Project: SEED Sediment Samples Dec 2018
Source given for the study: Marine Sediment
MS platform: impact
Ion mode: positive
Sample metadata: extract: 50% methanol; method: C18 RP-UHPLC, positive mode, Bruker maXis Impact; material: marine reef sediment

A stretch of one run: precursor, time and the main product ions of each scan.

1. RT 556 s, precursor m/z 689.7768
m=158.9673;h=8
m=200.9536;h=6
m=216.9261;h=17
m=226.9551;h=23
m=227.2045;h=16
m=686.4673;h=42
m=686.9672;h=42
m=687.4731;h=17
m=687.9703;h=7
m=689.7762;h=100

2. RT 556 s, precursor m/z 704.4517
m=158.9671;h=19
m=200.9552;h=15
m=226.9553;h=100
m=294.8719;h=13
m=676.4484;h=34
m=676.9430;h=12
m=677.4488;h=11
m=701.4730;h=17
m=701.9741;h=10
m=704.4536;h=89

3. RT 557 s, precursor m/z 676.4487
m=200.9547;h=4
m=227.2044;h=3
m=336.9314;h=1
m=639.4093;h=1
m=642.4439;h=1
m=674.7695;h=6
m=676.4483;h=100

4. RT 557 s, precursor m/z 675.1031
m=200.9553;h=60
m=216.9269;h=7
m=226.9551;h=7
m=227.2056;h=32
m=228.2129;h=7
m=336.9344;h=11
m=642.9464;h=7
m=656.0916;h=8
m=671.7625;h=8
m=675.1033;h=100

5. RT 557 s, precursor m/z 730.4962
m=226.9548;h=6
m=252.8771;h=4
m=320.8714;h=6
m=689.7803;h=4
m=698.4645;h=3
m=704.1227;h=5
m=704.4514;h=10
m=704.7867;h=15
m=705.1167;h=7
m=730.4985;h=100

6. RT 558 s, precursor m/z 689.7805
m=216.9260;h=5
m=226.9545;h=9
m=654.4338;h=100
m=654.9362;h=71
m=655.4374;h=25
m=655.9391;h=7
m=686.4681;h=15
m=686.9708;h=20
m=687.4760;h=10
m=689.7790;h=27

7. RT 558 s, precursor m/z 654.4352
m=227.2045;h=3
m=654.4355;h=100

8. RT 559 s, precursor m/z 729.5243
m=320.8675;h=1
m=704.1170;h=1
m=704.4562;h=1
m=729.5248;h=100

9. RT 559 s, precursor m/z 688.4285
m=200.9552;h=4
m=216.9266;h=5
m=226.9545;h=7
m=654.4335;h=100
m=654.9371;h=70
m=655.4363;h=38
m=655.9432;h=9
m=685.4678;h=6
m=685.9642;h=3
m=686.4674;h=61

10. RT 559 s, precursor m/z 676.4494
m=64.9781;h=6
m=90.9786;h=7
m=158.9651;h=9
m=200.9556;h=100
m=226.9594;h=7
m=336.9346;h=23
m=404.9224;h=12
m=642.4425;h=11
m=674.7669;h=80
m=676.4494;h=32

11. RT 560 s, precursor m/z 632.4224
m=226.9549;h=1
m=227.2050;h=3
m=612.0661;h=1
m=632.4218;h=100

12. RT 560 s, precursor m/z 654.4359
m=90.9775;h=4
m=200.9570;h=6
m=216.9254;h=3
m=252.8807;h=4
m=312.8373;h=3
m=597.7241;h=3
m=631.0836;h=5
m=631.4167;h=6
m=652.4409;h=3
m=654.4329;h=100

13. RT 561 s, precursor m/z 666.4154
m=158.9655;h=2
m=200.9561;h=7
m=226.9546;h=3
m=632.4236;h=100
m=632.9234;h=78
m=633.4256;h=27
m=633.9286;h=11
m=634.4312;h=2
m=663.4451;h=4
m=664.4545;h=8

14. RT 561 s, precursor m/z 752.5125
m=158.9644;h=6
m=200.9549;h=6
m=216.9247;h=6
m=226.9554;h=14
m=307.2666;h=10
m=410.8646;h=6
m=632.4197;h=6
m=685.5106;h=7
m=750.0015;h=5
m=752.5109;h=100

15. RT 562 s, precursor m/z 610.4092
m=200.9559;h=1
m=227.2044;h=2
m=610.4089;h=100

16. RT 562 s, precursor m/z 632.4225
m=90.9780;h=2
m=158.9669;h=7
m=200.9569;h=1
m=226.8800;h=1
m=226.9563;h=7
m=227.2038;h=3
m=294.8713;h=3
m=612.0648;h=1
m=630.4111;h=2
m=632.4226;h=100

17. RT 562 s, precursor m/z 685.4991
m=158.9684;h=1
m=216.9281;h=2
m=226.9535;h=2
m=355.0725;h=1
m=610.4116;h=1
m=660.0964;h=2
m=660.4250;h=1
m=660.7625;h=1
m=683.4474;h=1
m=685.4994;h=100

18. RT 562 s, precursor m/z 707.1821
m=200.9548;h=8
m=226.9547;h=6
m=610.4059;h=6
m=610.9094;h=3
m=676.4521;h=6
m=676.9446;h=3
m=677.4462;h=2
m=704.1171;h=3
m=704.4667;h=2
m=707.1827;h=100

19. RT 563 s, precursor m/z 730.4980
m=200.9540;h=10
m=226.9540;h=15
m=252.8811;h=6
m=320.8694;h=11
m=388.8576;h=6
m=610.4056;h=11
m=610.9063;h=7
m=611.4109;h=5
m=727.4852;h=7
m=730.4976;h=100

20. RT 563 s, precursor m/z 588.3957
m=227.2050;h=2
m=588.3951;h=100

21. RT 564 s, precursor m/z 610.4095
m=200.9560;h=8
m=226.9556;h=1
m=227.2044;h=3
m=336.9312;h=1
m=568.0397;h=1
m=568.3747;h=1
m=607.4147;h=1
m=610.4084;h=100

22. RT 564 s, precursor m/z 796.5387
m=158.9674;h=2
m=200.9583;h=2
m=226.9556;h=3
m=320.8681;h=3
m=588.8939;h=3
m=647.4085;h=14
m=647.9119;h=7
m=648.4169;h=4
m=730.4885;h=2
m=796.5377;h=100

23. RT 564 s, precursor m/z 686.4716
m=158.9666;h=16
m=216.9247;h=18
m=226.9552;h=20
m=588.3959;h=94
m=588.8978;h=55
m=589.3951;h=16
m=654.4368;h=35
m=654.9449;h=24
m=655.4346;h=14
m=686.4669;h=100

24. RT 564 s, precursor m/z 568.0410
m=158.9665;h=3
m=226.9550;h=3
m=227.2041;h=5
m=566.3817;h=100
m=568.0379;h=3

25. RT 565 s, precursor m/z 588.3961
m=227.2044;h=2
m=588.3958;h=100

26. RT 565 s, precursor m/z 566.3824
m=227.2048;h=1
m=566.3819;h=100

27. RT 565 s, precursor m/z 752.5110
m=158.9662;h=1
m=216.9288;h=3
m=226.9548;h=2
m=307.2687;h=2
m=566.8887;h=1
m=603.3852;h=19
m=603.8836;h=13
m=604.3880;h=5
m=604.8878;h=1
m=752.5112;h=100

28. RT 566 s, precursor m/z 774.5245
m=158.9648;h=2
m=200.9554;h=4
m=226.9547;h=12
m=497.3564;h=2
m=566.3795;h=3
m=566.8860;h=2
m=625.4003;h=3
m=708.4868;h=3
m=708.9871;h=2
m=774.5241;h=100

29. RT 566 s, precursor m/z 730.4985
m=226.9558;h=1
m=307.2682;h=1
m=320.8682;h=1
m=566.3820;h=2
m=566.8878;h=1
m=581.3696;h=18
m=581.8724;h=13
m=582.3727;h=4
m=582.8781;h=1
m=730.4976;h=100

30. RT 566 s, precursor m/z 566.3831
m=226.9557;h=1
m=227.2039;h=1
m=566.3827;h=100

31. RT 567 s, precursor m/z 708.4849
m=200.9548;h=1
m=307.2691;h=1
m=321.2456;h=1
m=559.3571;h=22
m=559.8582;h=10
m=560.3611;h=4
m=560.8594;h=1
m=708.4839;h=100

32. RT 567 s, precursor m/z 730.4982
m=158.9676;h=1
m=200.9556;h=2
m=226.9529;h=2
m=252.8824;h=1
m=320.8696;h=1
m=566.3810;h=1
m=581.3686;h=12
m=581.8702;h=10
m=582.3755;h=5
m=730.4982;h=100

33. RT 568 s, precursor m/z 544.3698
m=227.2052;h=1
m=544.3690;h=100

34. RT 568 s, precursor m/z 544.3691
m=227.2040;h=1
m=544.3688;h=100

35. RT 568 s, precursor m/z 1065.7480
m=227.2054;h=1
m=1065.7485;h=100

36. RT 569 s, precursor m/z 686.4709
m=216.9257;h=1
m=226.9561;h=1
m=321.2511;h=2
m=537.3439;h=20
m=537.8454;h=11
m=538.3466;h=2
m=538.8469;h=1
m=683.4465;h=1
m=684.4633;h=1
m=686.4713;h=100

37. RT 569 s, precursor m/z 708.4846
m=200.9558;h=5
m=226.9573;h=1
m=409.3001;h=3
m=453.3260;h=5
m=497.3519;h=3
m=515.3267;h=1
m=541.3879;h=1
m=559.8582;h=1
m=642.4417;h=1
m=708.4853;h=100

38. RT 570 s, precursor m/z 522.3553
m=184.8914;h=1
m=227.2037;h=1
m=252.8815;h=1
m=522.3546;h=100

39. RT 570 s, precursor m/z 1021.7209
m=227.2050;h=1
m=1021.7209;h=100

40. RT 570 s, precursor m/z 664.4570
m=158.9644;h=2
m=200.9573;h=6
m=226.9557;h=5
m=252.8817;h=2
m=453.3255;h=1
m=497.3529;h=2
m=515.3288;h=7
m=515.8257;h=4
m=585.4045;h=1
m=664.4562;h=100

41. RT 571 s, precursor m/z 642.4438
m=200.9569;h=9
m=310.8408;h=2
m=321.2477;h=4
m=493.3156;h=19
m=493.8179;h=13
m=494.3202;h=5
m=497.3571;h=2
m=523.3629;h=2
m=640.4565;h=11
m=642.4421;h=100

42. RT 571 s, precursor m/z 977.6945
m=977.6943;h=100

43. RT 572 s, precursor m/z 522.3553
m=158.9661;h=5
m=184.8925;h=14
m=200.9559;h=4
m=252.8802;h=15
m=522.3557;h=100

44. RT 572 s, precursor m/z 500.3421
m=90.9785;h=9
m=158.9672;h=16
m=182.8991;h=1
m=184.8918;h=6
m=226.8831;h=1
m=226.9558;h=10
m=227.2033;h=3
m=252.8815;h=6
m=320.8667;h=1
m=500.3409;h=100

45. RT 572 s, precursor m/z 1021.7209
m=216.9236;h=1
m=226.9550;h=6
m=227.2040;h=1
m=378.9248;h=1
m=446.9046;h=1
m=514.9017;h=2
m=582.8842;h=1
m=977.7077;h=5
m=978.6897;h=2
m=1021.7205;h=100

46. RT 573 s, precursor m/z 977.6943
m=227.2051;h=1
m=977.6946;h=100

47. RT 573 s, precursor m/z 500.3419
m=90.9786;h=71
m=158.9666;h=100
m=184.8925;h=39
m=226.9556;h=61
m=252.8807;h=22
m=498.3994;h=7
m=500.3432;h=93

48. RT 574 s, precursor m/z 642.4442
m=90.9758;h=4
m=158.9663;h=7
m=200.9553;h=11
m=226.9577;h=10
m=283.2725;h=4
m=310.8391;h=3
m=621.0711;h=3
m=639.6224;h=5
m=640.4580;h=100
m=642.4423;h=34

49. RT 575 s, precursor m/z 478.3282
m=80.9502;h=12
m=90.9778;h=12
m=158.9663;h=16
m=206.8989;h=12
m=216.9251;h=20
m=478.3283;h=100

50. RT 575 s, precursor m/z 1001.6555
m=158.9654;h=2
m=226.9550;h=5
m=933.6661;h=100
m=934.6680;h=51
m=935.6719;h=13
m=936.6721;h=4
m=997.7344;h=30
m=998.7365;h=32
m=999.7390;h=14
m=1001.6628;h=5

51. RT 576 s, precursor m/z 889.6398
m=227.2048;h=1
m=889.6405;h=100

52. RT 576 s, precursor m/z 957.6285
m=889.6404;h=100
m=890.6431;h=51
m=891.6476;h=15
m=892.6528;h=3
m=953.7070;h=7
m=954.7104;h=9
m=955.7159;h=3

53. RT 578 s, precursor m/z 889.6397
m=227.2053;h=1
m=889.6395;h=100

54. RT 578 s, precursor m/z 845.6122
m=845.6134;h=100
m=846.0023;h=1
m=846.1022;h=1

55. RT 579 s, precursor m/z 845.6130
m=845.6139;h=100
m=846.0037;h=1
m=846.1025;h=1

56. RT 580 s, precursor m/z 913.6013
m=226.9563;h=3
m=845.6133;h=100
m=846.6152;h=44
m=847.6211;h=13
m=848.6161;h=3
m=909.6846;h=4
m=910.6823;h=4
m=913.6130;h=4

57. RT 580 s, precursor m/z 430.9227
m=80.9494;h=5
m=90.9779;h=71
m=158.9669;h=100
m=159.9690;h=8
m=184.8901;h=24
m=226.9548;h=38
m=429.2304;h=6
m=429.3310;h=12

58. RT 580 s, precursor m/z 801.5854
m=801.5862;h=100
m=801.9647;h=1
m=802.0629;h=1

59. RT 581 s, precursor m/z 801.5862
m=801.5876;h=100
m=801.9662;h=2
m=802.0635;h=1

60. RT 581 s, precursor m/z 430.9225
m=90.9778;h=39
m=158.9670;h=100
m=184.8912;h=10
m=226.9542;h=29
m=429.2258;h=3

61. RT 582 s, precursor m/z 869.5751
m=226.9559;h=3
m=801.5859;h=100
m=802.5891;h=51
m=803.5922;h=13

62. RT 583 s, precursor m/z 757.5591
m=757.5588;h=100

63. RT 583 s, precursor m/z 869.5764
m=158.9665;h=32
m=200.9536;h=25
m=226.9551;h=50
m=336.9353;h=14
m=362.9326;h=13
m=394.8992;h=18
m=801.5872;h=100
m=802.5880;h=51
m=865.6541;h=44
m=866.6570;h=35

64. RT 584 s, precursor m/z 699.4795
m=90.9791;h=12
m=158.9660;h=32
m=200.9563;h=16
m=226.9560;h=100
m=227.9595;h=5
m=362.9331;h=5
m=430.9179;h=10
m=674.7640;h=7
m=675.1150;h=5
m=699.4788;h=42

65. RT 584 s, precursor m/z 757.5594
m=757.5600;h=100
m=757.9281;h=2
m=758.0228;h=1

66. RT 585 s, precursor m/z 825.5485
m=216.9267;h=2
m=226.9569;h=6
m=757.5590;h=100
m=758.5618;h=46
m=759.5682;h=11
m=822.6335;h=2
m=825.5568;h=4

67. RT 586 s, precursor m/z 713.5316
m=713.5317;h=100

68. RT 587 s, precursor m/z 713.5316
m=713.5319;h=100
m=713.8881;h=1

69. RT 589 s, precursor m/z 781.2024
m=90.9779;h=2
m=158.9638;h=3
m=200.9565;h=7
m=216.9284;h=4
m=218.9243;h=3
m=226.9552;h=10
m=310.9346;h=3
m=320.8680;h=3
m=378.9220;h=3
m=781.2032;h=100

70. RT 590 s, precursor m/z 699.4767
m=90.9786;h=14
m=158.9674;h=41
m=200.9569;h=31
m=216.9257;h=7
m=226.9561;h=100
m=294.8693;h=8
m=294.9460;h=7
m=362.9332;h=19
m=697.4733;h=4
m=699.4786;h=56

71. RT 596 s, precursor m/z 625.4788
m=90.9776;h=4
m=158.9666;h=6
m=216.9273;h=9
m=226.9548;h=10
m=477.9941;h=5
m=540.0158;h=11
m=558.0275;h=5
m=622.0404;h=100
m=623.0402;h=19
m=625.4752;h=38

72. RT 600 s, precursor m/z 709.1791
m=158.9635;h=20
m=200.9544;h=74
m=216.9273;h=11
m=226.9560;h=36
m=336.9308;h=16
m=404.9202;h=12
m=706.4769;h=10
m=707.1782;h=11
m=707.4678;h=39
m=709.1772;h=100

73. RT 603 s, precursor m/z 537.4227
m=90.9785;h=5
m=200.9554;h=100
m=216.9272;h=8
m=226.9579;h=9
m=256.2690;h=44
m=282.2876;h=14
m=283.2695;h=11
m=284.3005;h=18
m=311.3004;h=39
m=537.4222;h=22

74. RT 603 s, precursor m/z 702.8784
m=90.9782;h=11
m=158.9671;h=22
m=200.9540;h=9
m=226.9548;h=100
m=362.9330;h=18
m=430.9188;h=7
m=699.4785;h=13
m=699.9820;h=15
m=700.4834;h=17
m=700.9871;h=15

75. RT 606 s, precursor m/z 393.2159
m=90.9778;h=14
m=158.9661;h=7
m=391.2008;h=5
m=393.2164;h=100

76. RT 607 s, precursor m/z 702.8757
m=158.9660;h=23
m=200.9533;h=9
m=226.9557;h=100
m=362.9319;h=17
m=430.9202;h=5
m=610.7065;h=8
m=699.4778;h=9
m=699.9787;h=13
m=700.4854;h=23
m=700.9894;h=11

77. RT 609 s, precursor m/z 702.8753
m=90.9779;h=9
m=158.9654;h=23
m=200.9557;h=7
m=216.9263;h=6
m=226.9550;h=100
m=362.9330;h=12
m=699.4771;h=10
m=699.9775;h=14
m=700.4860;h=12
m=700.9866;h=9

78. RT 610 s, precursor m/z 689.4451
m=90.9788;h=13
m=158.9677;h=29
m=216.9261;h=60
m=226.9555;h=100
m=352.9055;h=13
m=420.8896;h=9
m=646.0884;h=8
m=686.4547;h=19
m=687.4609;h=8
m=689.4459;h=43

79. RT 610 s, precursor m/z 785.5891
m=158.9682;h=5
m=174.9555;h=3
m=200.9552;h=5
m=216.9266;h=4
m=226.9555;h=9
m=310.9338;h=3
m=378.9195;h=4
m=446.9065;h=2
m=783.5490;h=2
m=785.5884;h=100

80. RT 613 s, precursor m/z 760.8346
m=90.9785;h=11
m=158.9663;h=18
m=200.9560;h=15
m=216.9263;h=48
m=218.9214;h=13
m=226.9547;h=100
m=352.9074;h=21
m=362.9325;h=10
m=420.8947;h=16
m=430.9229;h=9

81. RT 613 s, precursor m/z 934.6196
m=158.9670;h=11
m=200.9554;h=13
m=226.9554;h=48
m=336.9309;h=16
m=362.9315;h=15
m=394.8925;h=11
m=430.9226;h=10
m=794.4979;h=9
m=869.0736;h=10
m=934.6183;h=100

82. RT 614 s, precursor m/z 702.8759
m=90.9780;h=6
m=158.9671;h=26
m=200.9570;h=7
m=226.9553;h=100
m=227.9583;h=4
m=362.9331;h=11
m=699.4799;h=11
m=699.9796;h=12
m=700.4869;h=10
m=700.9849;h=5

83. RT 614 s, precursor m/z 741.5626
m=90.9787;h=10
m=158.9676;h=19
m=200.9557;h=89
m=206.8996;h=8
m=216.9259;h=24
m=218.9241;h=12
m=226.9565;h=41
m=336.9317;h=47
m=404.9185;h=16
m=741.5621;h=100

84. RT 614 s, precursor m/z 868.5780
m=158.9668;h=14
m=200.9540;h=26
m=216.9247;h=12
m=226.9545;h=78
m=336.9326;h=12
m=362.9352;h=14
m=430.9213;h=13
m=728.4627;h=8
m=838.0607;h=10
m=868.5776;h=100

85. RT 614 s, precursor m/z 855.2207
m=158.9656;h=4
m=200.9549;h=5
m=216.9266;h=4
m=226.9542;h=13
m=310.9341;h=5
m=378.9223;h=6
m=446.9081;h=4
m=825.0514;h=3
m=853.5681;h=4
m=855.2217;h=100

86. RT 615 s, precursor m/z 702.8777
m=90.9785;h=10
m=158.9670;h=32
m=200.9551;h=12
m=226.9556;h=100
m=294.9469;h=5
m=362.9323;h=18
m=430.9189;h=5
m=699.4814;h=10
m=699.9775;h=15
m=700.4913;h=5

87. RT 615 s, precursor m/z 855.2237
m=158.9664;h=10
m=200.9542;h=6
m=226.9542;h=30
m=310.9343;h=18
m=378.9210;h=14
m=446.9119;h=8
m=514.8986;h=9
m=825.0547;h=7
m=853.5797;h=11
m=855.2237;h=100

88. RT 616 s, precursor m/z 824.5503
m=90.9779;h=14
m=158.9669;h=22
m=200.9573;h=15
m=216.9261;h=29
m=218.9245;h=11
m=226.9551;h=100
m=352.9044;h=23
m=362.9325;h=19
m=420.8941;h=9
m=824.5510;h=45

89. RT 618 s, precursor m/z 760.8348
m=158.9665;h=24
m=216.9269;h=36
m=218.9242;h=15
m=226.9555;h=100
m=352.9019;h=18
m=362.9344;h=13
m=420.8941;h=14
m=757.5497;h=24
m=758.5084;h=13
m=759.0185;h=16

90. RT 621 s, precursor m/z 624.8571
m=90.9792;h=4
m=158.9663;h=10
m=216.9253;h=13
m=218.9203;h=4
m=226.9552;h=20
m=477.9985;h=4
m=540.0134;h=13
m=558.0279;h=5
m=622.0385;h=100
m=623.0454;h=21

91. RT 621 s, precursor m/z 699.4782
m=90.9788;h=7
m=158.9672;h=25
m=200.9551;h=15
m=218.9236;h=3
m=226.9551;h=100
m=294.9445;h=9
m=362.8578;h=3
m=362.9317;h=12
m=430.9208;h=5
m=699.4745;h=15

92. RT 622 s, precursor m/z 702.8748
m=90.9780;h=8
m=158.9662;h=25
m=200.9550;h=9
m=226.9546;h=100
m=294.9424;h=4
m=362.9313;h=16
m=430.9206;h=4
m=699.4788;h=5
m=699.9818;h=6
m=700.4838;h=4

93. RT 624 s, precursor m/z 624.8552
m=90.9789;h=3
m=158.9657;h=10
m=216.9269;h=14
m=218.9222;h=4
m=226.9553;h=20
m=477.9964;h=6
m=540.0140;h=13
m=558.0240;h=5
m=622.0378;h=100
m=623.0430;h=18

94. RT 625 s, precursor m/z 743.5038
m=158.9650;h=4
m=200.9555;h=42
m=216.9260;h=13
m=226.9555;h=11
m=336.9330;h=16
m=404.9204;h=4
m=603.3804;h=26
m=603.8847;h=15
m=604.3848;h=5
m=743.5028;h=100

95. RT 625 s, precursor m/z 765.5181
m=158.9653;h=13
m=200.9526;h=6
m=218.9223;h=12
m=226.9548;h=67
m=354.9046;h=8
m=362.9318;h=8
m=625.3936;h=16
m=625.8964;h=10
m=626.3960;h=5
m=765.5177;h=100

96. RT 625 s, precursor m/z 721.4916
m=158.9653;h=4
m=174.9553;h=3
m=200.9549;h=6
m=216.9274;h=4
m=226.9553;h=16
m=378.9228;h=3
m=581.3687;h=21
m=581.8681;h=10
m=582.3685;h=4
m=721.4894;h=100

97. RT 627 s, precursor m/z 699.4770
m=90.9772;h=3
m=158.9671;h=9
m=200.9559;h=3
m=226.9553;h=30
m=362.9312;h=6
m=430.9214;h=2
m=559.3560;h=22
m=559.8546;h=13
m=560.3560;h=4
m=699.4761;h=100

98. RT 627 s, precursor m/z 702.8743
m=158.9663;h=18
m=226.9550;h=62
m=362.9313;h=7
m=559.3537;h=21
m=559.8550;h=15
m=560.3587;h=7
m=699.4762;h=74
m=699.9782;h=100
m=700.4818;h=52
m=700.9846;h=19

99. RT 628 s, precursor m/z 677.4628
m=158.9656;h=2
m=200.9550;h=27
m=216.9264;h=6
m=218.9272;h=1
m=226.9543;h=5
m=336.9339;h=6
m=537.3419;h=22
m=537.8440;h=14
m=538.3444;h=5
m=677.4626;h=100

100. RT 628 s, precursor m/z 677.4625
m=90.9781;h=5
m=158.9649;h=9
m=200.9551;h=64
m=216.9274;h=14
m=226.9543;h=11
m=336.9326;h=14
m=537.3386;h=18
m=537.8397;h=15
m=538.3464;h=4
m=677.4612;h=100
